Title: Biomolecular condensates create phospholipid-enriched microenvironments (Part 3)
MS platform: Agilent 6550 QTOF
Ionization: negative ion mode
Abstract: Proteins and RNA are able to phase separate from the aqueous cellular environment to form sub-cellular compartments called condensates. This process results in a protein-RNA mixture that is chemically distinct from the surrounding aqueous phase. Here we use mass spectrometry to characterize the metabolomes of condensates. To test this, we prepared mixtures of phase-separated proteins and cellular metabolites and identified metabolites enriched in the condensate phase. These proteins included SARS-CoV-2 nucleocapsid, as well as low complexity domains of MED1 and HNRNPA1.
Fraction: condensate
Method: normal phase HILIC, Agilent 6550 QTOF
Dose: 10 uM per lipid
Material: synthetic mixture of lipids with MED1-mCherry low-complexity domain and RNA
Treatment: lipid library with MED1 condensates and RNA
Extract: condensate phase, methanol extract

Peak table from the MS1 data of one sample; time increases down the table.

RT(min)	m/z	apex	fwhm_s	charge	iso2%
11.29	966.380	2.3e4	5	-	-
11.31	342.886	3.6e4	27	-	-
11.32	61.988	2.3e4	26	-	-
11.34	282.919	3.2e4	28	-	-
11.34	144.990	2.4e4	48	-	-
11.34	234.158	2.1e4	23	-	-
11.41	561.032	2.3e4	13	-	-
11.46	417.064	2.5e4	38	-	-
11.49	141.017	3.4e4	82	-	-
11.52	415.063	4.5e4	58	-	-
11.57	222.952	2.3e4	21	-	-
11.59	919.228	3.2e4	101	-	-
11.64	142.980	3.9e4	51	-	-
11.64	203.946	3.5e4	68	-	-
11.66	162.984	2.4e4	37	-	-
11.76	329.616	3.6e4	7	-	-
11.76	660.238	2.7e4	6	-	-
11.77	130.944	2.6e4	28	-	-
11.79	289.280	4.2e4	6	-	-
11.80	115.921	4.1e4	115	-	-
11.89	392.011	2.6e4	25	-	-
11.95	343.996	2.4e4	38	-	-
11.99	289.274	4.3e4	8	-	-
12.19	289.275	4.4e4	14	-	-
12.20	200.950	3.0e4	78	-	-
12.30	392.011	2.6e4	46	-	-
12.30	174.952	2.4e4	17	-	-
12.55	352.052	2.9e4	117	-	-
12.60	310.174	2.4e4	11	-	-
12.76	261.073	2.3e4	13	-	-
12.85	323.186	2.5e4	47	-	-
13.01	392.011	2.3e4	10	-	-
13.19	333.039	4.0e4	268	-	-
13.43	370.062	2.8e4	18	-	-
13.59	193.087	3.1e4	317	-	-
13.71	242.986	3.3e4	307	-	-
13.81	340.001	3.5e4	263	-	-
13.84	370.062	2.5e4	15	-	-
13.90	261.073	2.8e4	75	-	-
13.92	185.082	2.5e4	14	-	-
14.65	380.905	2.8e4	16	-	-
14.70	607.133	2.4e4	11	-	-
14.80	548.186	2.8e4	6	-	-
14.81	840.276	3.6e4	10	-	-
14.81	273.590	2.9e4	4	-	-
14.98	261.073	2.5e4	13	-	-
15.03	207.139	2.5e4	8	-	-
15.33	138.987	2.6e4	7	-	-
15.44	261.073	2.3e4	8	-	-
15.64	316.045	3.2e4	187	-	-
15.66	491.045	4.1e4	219	-	-
15.76	207.139	2.4e4	16	-	-
15.79	487.050	2.8e4	95	-	-
15.79	185.083	2.7e4	60	-	-
15.94	185.082	2.6e4	9	-	-
15.96	607.132	3.0e4	98	-	-
15.96	373.009	2.4e4	8	-	-
16.02	288.950	3.8e4	246	-	-
16.16	373.009	2.4e4	8	-	-
16.45	242.986	2.6e4	28	-	-
16.54	605.156	4.5e4	43	-	-
16.59	607.132	2.6e4	7	-	-
16.60	484.880	2.5e4	33	-	-
16.64	283.264	2.8e4	9	-	-
16.80	283.264	2.3e4	8	-	-
16.85	258.921	4.5e4	177	-	-
16.88	272.937	2.8e4	60	-	-
17.11	123.044	2.7e4	35	-	-
17.31	320.118	2.1e4	19	-	-
17.35	127.077	2.7e4	26	-	-
17.35	311.177	1.2e4	16	-	-
17.36	161.021	8.6e3	13	-	-
17.38	343.003	3.9e4	22	-	-
17.39	405.159	3.2e4	23	1	-
17.39	461.964	2.3e4	36	-	-
17.39	340.001	2.2e4	21	-	-
17.39	418.031	7.7e3	22	-	-
17.39	317.040	7.0e3	10	-	-
17.41	170.083	1.5e4	18	-	-
17.41	304.115	1.0e4	10	-	-
17.41	174.041	8.5e3	11	-	-
17.41	389.164	6.5e3	11	-	-
17.41	281.071	6.3e3	13	-	-
17.43	419.174	1.1e4	20	-	-
17.43	227.092	1.0e4	16	-	-
17.43	326.030	7.4e3	15	-	-
17.43	331.996	7.0e3	9	-	-
17.45	453.998	2.0e4	19	-	-
17.45	272.088	8.3e3	10	-	-
17.45	339.182	7.8e3	34	-	-
17.46	210.932	2.3e4	14	-	-
17.46	186.086	7.8e3	26	-	-
17.46	417.065	6.5e3	7	-	-
17.46	295.183	5.7e3	18	-	-
17.48	468.014	1.0e4	12	-	-
17.48	293.891	6.8e3	18	-	-
17.48	209.935	6.7e3	10	-	-
17.48	327.180	6.6e3	14	-	-
17.48	379.252	5.8e3	14	-	-
17.48	308.192	5.4e3	27	-	-
17.48	312.900	5.1e3	13	-	-
17.48	249.185	4.6e3	11	-	-
17.50	325.169	1.1e4	24	-	-
17.50	233.979	6.3e3	15	-	-
17.50	360.043	4.7e3	6	-	-
17.50	279.160	4.6e3	15	-	-
17.50	263.164	4.4e3	6	-	-
17.51	467.141	2.8e4	16	1	18
17.51	310.902	2.6e4	34	-	-
17.51	497.151	2.5e4	21	1	-
17.51	73.029	1.6e4	22	-	-
17.51	288.909	9.0e3	15	-	-
17.51	341.000	8.9e3	10	-	-
17.51	247.940	7.7e3	42	-	-
17.51	132.032	4.7e3	6	-	-
17.53	103.004	4.2e4	20	-	-
17.53	276.969	2.8e4	13	-	-
17.53	359.045	1.9e4	20	-	-
17.53	306.031	1.1e4	6	-	-
17.53	481.155	9.7e3	19	-	-
17.53	295.156	8.5e3	44	-	-
17.53	100.934	8.2e3	56	-	-
17.53	129.019	7.7e3	22	-	-
17.53	159.066	6.6e3	31	-	-
17.53	545.116	5.7e3	11	-	-
17.53	214.969	5.2e3	19	-	-
17.53	425.999	5.0e3	16	-	-
17.53	358.993	4.9e3	14	-	-
17.53	183.003	4.0e3	10	-	-
17.54	283.264	3.0e4	145	1	-
17.54	235.954	2.2e4	17	-	-
17.54	561.112	1.2e4	15	1	-
17.54	311.901	6.3e3	18	-	-
17.54	294.890	6.0e3	17	-	-
17.54	462.968	5.3e3	16	-	-
17.54	253.107	4.3e3	8	-	-
17.54	235.098	4.2e3	11	-	-
17.54	430.835	4.1e3	6	-	-
17.54	287.911	3.5e3	5	-	-
17.56	370.868	1.4e4	25	-	-
17.56	130.945	1.2e4	102	-	-
17.56	156.946	8.1e3	46	-	-
17.56	185.155	4.8e3	19	-	-
17.56	306.909	4.7e3	9	-	-
17.58	286.912	1.7e4	16	-	-
17.58	354.946	1.2e4	15	-	-
17.58	543.967	9.5e3	40	-	-
17.58	368.963	9.5e3	15	-	-
17.58	437.024	5.4e3	11	-	-
17.58	364.890	5.2e3	7	-	-
17.58	179.071	4.8e3	12	-	-
17.58	369.192	4.8e3	8	-	-
17.58	373.063	4.6e3	13	-	-
17.58	131.072	4.3e3	12	-	-
17.58	324.922	4.0e3	7	-	-
17.58	575.129	3.5e3	6	-	-
17.59	313.931	2.0e4	17	-	-
17.59	143.072	7.4e3	26	-	-
17.59	1035.993	6.0e3	20	-	-
17.59	315.930	6.0e3	17	-	-
17.59	134.992	5.1e3	15	-	-
17.59	139.995	4.6e3	7	-	-
17.59	281.138	4.3e3	7	-	-
17.61	144.993	1.5e4	95	-	-
17.61	255.124	4.5e3	11	-	-
17.61	199.008	4.1e3	8	-	-
17.63	391.908	6.7e3	11	-	-
17.63	311.173	6.6e3	10	-	-
17.63	415.109	6.5e3	17	-	-
17.63	249.973	6.2e3	19	-	-
17.63	129.092	6.0e3	19	-	-
17.63	42.001	4.6e3	15	-	-
17.64	286.951	1.0e4	42	-	-
17.64	237.147	6.2e3	39	-	-
17.64	72.993	5.6e3	16	-	-
17.66	308.998	5.0e3	13	-	-
17.68	327.946	5.9e3	15	-	-
17.71	137.027	6.9e3	37	-	-
17.71	115.077	5.9e3	19	-	-
17.73	96.977	2.7e4	118	-	-
17.73	278.184	6.5e3	26	-	-
17.73	346.037	5.2e3	9	-	-
17.74	110.994	1.4e4	105	-	-
17.74	311.176	7.4e3	9	-	-
17.74	120.960	7.1e3	37	-	-
17.74	211.097	4.8e3	19	-	-
17.74	427.013	4.4e3	8	-	-
17.74	235.005	4.3e3	4	-	-
17.78	197.081	6.2e3	25	-	-
17.79	359.039	6.6e3	13	-	-
17.84	225.143	1.2e4	104	-	-
17.86	167.071	5.5e3	25	-	-
17.88	375.178	5.7e3	29	-	-
17.88	418.032	5.5e3	10	-	-
17.89	219.103	8.1e3	95	-	-
17.89	311.174	6.4e3	9	-	-
17.89	297.170	6.2e3	31	-	-
17.89	182.965	5.8e3	15	-	-
17.91	252.133	7.1e3	51	-	-
17.93	132.924	6.5e3	40	-	-
17.96	190.999	9.0e3	96	-	-
17.96	522.951	6.4e3	40	-	-
17.97	83.011	9.3e3	70	-	-
17.97	183.033	6.7e3	37	-	-
18.01	603.037	7.6e3	32	-	-
18.02	143.022	4.1e4	93	-	-
18.02	277.028	8.5e3	81	-	-
18.02	143.108	6.7e3	39	-	-
18.06	418.967	6.7e3	79	-	-
18.07	469.029	3.1e4	50	-	-
18.07	521.035	1.9e4	62	-	-
18.07	258.989	1.0e4	93	-	-
18.07	655.420	9.9e3	93	-	-
18.07	315.066	8.5e3	21	-	-
18.09	439.032	3.5e4	80	-	-
18.09	183.064	1.0e4	91	-	-
18.11	176.984	4.0e4	105	-	-
18.11	551.031	1.0e4	49	-	-
18.11	375.178	6.2e3	11	-	-
18.12	422.994	1.0e4	65	-	-
18.12	358.032	1.0e4	97	-	-
18.12	113.993	9.6e3	94	-	-
18.12	418.912	8.6e3	89	-	-
18.14	113.022	4.0e4	96	-	-
18.14	340.993	1.5e4	90	-	-
18.14	202.988	1.1e4	97	-	-
18.14	504.996	8.5e3	35	-	-
18.16	224.023	2.9e4	74	1	-
18.17	251.129	3.4e4	166	-	-
18.17	127.002	2.5e4	98	-	-
18.17	440.948	9.6e3	66	-	-
18.17	120.960	6.6e3	5	-	-
18.19	431.065	1.1e4	83	-	-
18.19	440.035	7.0e3	74	-	-
18.19	247.940	7.0e3	6	-	-
18.19	513.068	5.9e3	19	-	-
18.21	157.124	9.7e3	101	-	-
18.22	249.149	1.1e4	96	-	-
18.24	391.173	1.6e4	103	-	-
18.26	236.141	1.9e4	114	-	-
18.26	337.234	5.2e3	9	-	-
18.27	181.009	2.0e4	84	-	-
18.27	263.012	1.6e4	68	-	-
18.27	326.994	5.9e3	11	-	-
18.29	336.050	1.7e4	109	-	-
18.29	195.025	1.4e4	69	-	-
18.30	44.997	1.6e4	109	-	-
18.32	358.946	1.6e4	82	-	-
18.32	240.132	9.6e3	95	-	-
18.34	390.036	1.7e4	90	-	-
18.34	375.178	6.5e3	41	-	-
18.34	325.166	5.5e3	9	-	-
18.36	213.038	1.5e4	98	-	-
18.36	265.109	1.2e4	94	-	-
18.36	195.139	8.5e3	93	-	-
18.36	268.978	7.8e3	86	-	-
18.36	359.039	5.9e3	8	-	-
18.37	181.087	8.0e3	93	-	-
18.37	306.961	6.7e3	8	-	-
18.39	267.086	1.2e4	102	-	-
18.40	349.063	2.8e4	126	-	-
18.42	227.040	6.2e3	34	-	-
18.44	137.027	7.4e3	48	-	-
18.45	182.984	6.7e3	9	-	-
18.45	171.017	5.3e3	15	-	-
18.49	254.961	3.3e4	116	-	-
18.49	250.149	5.1e3	31	-	-
18.50	980.016	9.6e3	99	-	-
18.52	395.244	5.9e3	30	-	-
18.54	326.994	6.6e3	7	-	-
18.55	61.018	1.9e4	112	-	-
18.55	213.186	7.5e3	96	-	-
18.55	120.960	6.7e3	43	-	-
18.55	504.997	5.0e3	5	-	-
18.59	336.964	1.6e4	92	-	-
18.62	251.093	2.6e4	110	-	-
18.62	142.996	6.9e3	7	-	-
18.62	1035.993	4.7e3	24	-	-
18.64	211.134	1.8e4	114	-	-
18.64	171.021	5.4e3	9	-	-
18.65	315.930	6.9e3	20	-	-
18.67	234.158	3.1e4	161	-	-
18.67	121.031	1.5e4	107	-	-
18.67	308.998	4.9e3	21	-	-
18.69	242.986	3.5e4	203	-	-
18.69	313.931	2.4e4	19	-	-
18.69	199.134	9.2e3	98	-	-
18.69	215.005	7.8e3	94	-	-
18.69	415.109	7.4e3	28	-	-
18.69	391.908	6.7e3	15	-	-
18.69	327.947	5.7e3	18	-	-
18.70	157.001	1.9e4	114	-	-
18.70	255.963	5.4e3	17	-	-
18.72	72.993	6.6e3	22	-	-
18.73	119.035	1.6e4	115	-	-
18.73	227.202	1.5e4	108	-	-
18.73	368.963	9.8e3	18	-	-
18.73	171.102	8.6e3	42	-	-
18.73	237.147	7.5e3	52	-	-
18.73	142.996	7.2e3	16	-	-
18.73	294.981	6.7e3	26	-	-
18.73	182.986	6.7e3	11	-	-
18.73	373.062	5.5e3	17	-	-
18.73	272.993	5.0e3	8	-	-
18.73	316.935	4.8e3	10	-	-
18.75	131.035	3.2e4	128	-	-
18.75	235.954	2.2e4	24	-	-
18.75	256.236	7.2e3	97	-	-
18.75	233.979	6.6e3	36	-	-
18.75	208.143	5.8e3	25	-	-
18.75	179.071	4.8e3	22	-	-
18.75	372.866	4.7e3	6	-	-
18.77	101.061	3.3e4	197	-	-
18.77	73.029	1.5e4	28	-	-
18.77	354.945	1.2e4	24	-	-
18.77	143.072	8.5e3	34	-	-
18.77	167.071	8.1e3	51	-	-
18.77	249.972	6.5e3	23	-	-
18.77	437.023	6.1e3	17	-	-
18.77	396.874	5.1e3	8	-	-
18.77	364.892	4.9e3	10	-	-
18.77	365.236	4.3e3	12	-	-
18.79	188.973	3.8e4	131	-	-
18.79	286.912	2.1e4	21	-	-
18.79	194.989	1.3e4	102	-	-
18.79	195.066	9.3e3	98	-	-
18.79	277.969	5.7e3	12	-	-
18.80	99.009	4.2e4	185	-	-
18.80	246.994	2.4e4	110	1	-
18.80	68.996	2.3e4	115	-	-
18.80	233.925	2.1e4	62	-	-
18.80	370.868	1.9e4	40	-	-
18.80	396.930	1.2e4	94	-	-
18.80	288.909	1.0e4	18	-	-
18.80	278.184	7.4e3	42	-	-
18.80	194.090	6.3e3	44	-	-
18.80	545.117	6.1e3	16	-	-
18.80	154.063	6.0e3	21	-	-
18.80	157.088	5.8e3	27	-	-
18.80	278.962	5.6e3	10	-	-
18.82	168.964	3.7e4	133	-	-
18.82	359.046	2.4e4	26	1	-
18.82	244.984	1.8e4	114	-	-
18.82	171.139	1.1e4	77	-	-
18.82	183.033	6.9e3	42	-	-
18.82	42.002	6.0e3	16	-	-
18.82	430.835	5.6e3	24	-	-
18.82	234.979	5.4e3	15	-	-
18.82	252.096	4.8e3	11	-	-
18.82	227.165	4.6e3	8	-	-
18.84	276.969	3.2e4	22	-	-
18.84	210.932	2.3e4	24	-	-
18.84	269.139	1.9e4	114	-	-
18.84	169.964	6.1e3	11	-	-
18.84	230.989	5.3e3	15	-	-
18.84	199.008	4.9e3	18	-	-
18.85	467.140	3.2e4	24	1	18
18.85	242.148	2.2e4	115	-	-
18.85	129.056	1.6e4	66	-	-
18.85	561.112	1.4e4	20	1	-
18.85	255.161	1.1e4	69	-	-
18.85	326.995	6.9e3	15	-	-
18.85	75.009	6.8e3	18	-	-
18.85	224.948	6.4e3	13	-	-
18.85	297.280	6.1e3	17	-	-
18.85	272.886	4.5e3	9	-	-
18.87	497.151	3.4e4	28	1	16
18.87	136.992	1.8e4	112	-	-
18.87	162.983	1.5e4	107	-	-
18.87	265.144	1.3e4	109	-	-
18.87	152.007	1.1e4	102	-	-
18.87	156.946	8.3e3	47	-	-
18.87	159.066	8.1e3	36	-	-
18.87	294.890	8.0e3	28	-	-
18.87	130.995	8.0e3	42	-	-
18.87	283.154	7.5e3	95	-	-
18.87	209.935	6.9e3	13	-	-
18.87	297.170	6.9e3	33	-	-
18.87	279.160	6.9e3	33	-	-
18.87	306.908	6.2e3	23	-	-
18.87	209.155	5.9e3	16	-	-
18.88	187.974	4.2e4	123	-	-
18.88	116.929	2.2e4	30	-	-
18.88	253.144	1.9e4	113	-	-
18.88	115.921	1.7e4	110	-	-
18.88	42.999	1.7e4	111	-	-
18.88	220.991	1.3e4	106	-	-
18.88	481.155	1.2e4	27	-	-
18.88	139.996	8.4e3	26	-	-
18.88	312.900	8.2e3	21	-	-
18.88	197.081	6.8e3	39	-	-
18.88	414.885	6.7e3	23	-	-
18.88	214.968	6.5e3	26	-	-
18.90	281.103	1.7e4	114	-	-
18.90	109.997	1.5e4	106	-	-
18.90	260.957	1.2e4	104	-	-
18.90	155.948	1.2e4	101	-	-
18.90	257.139	1.0e4	31	-	-
18.90	339.182	1.0e4	53	-	-
18.90	325.198	6.6e3	5	-	-
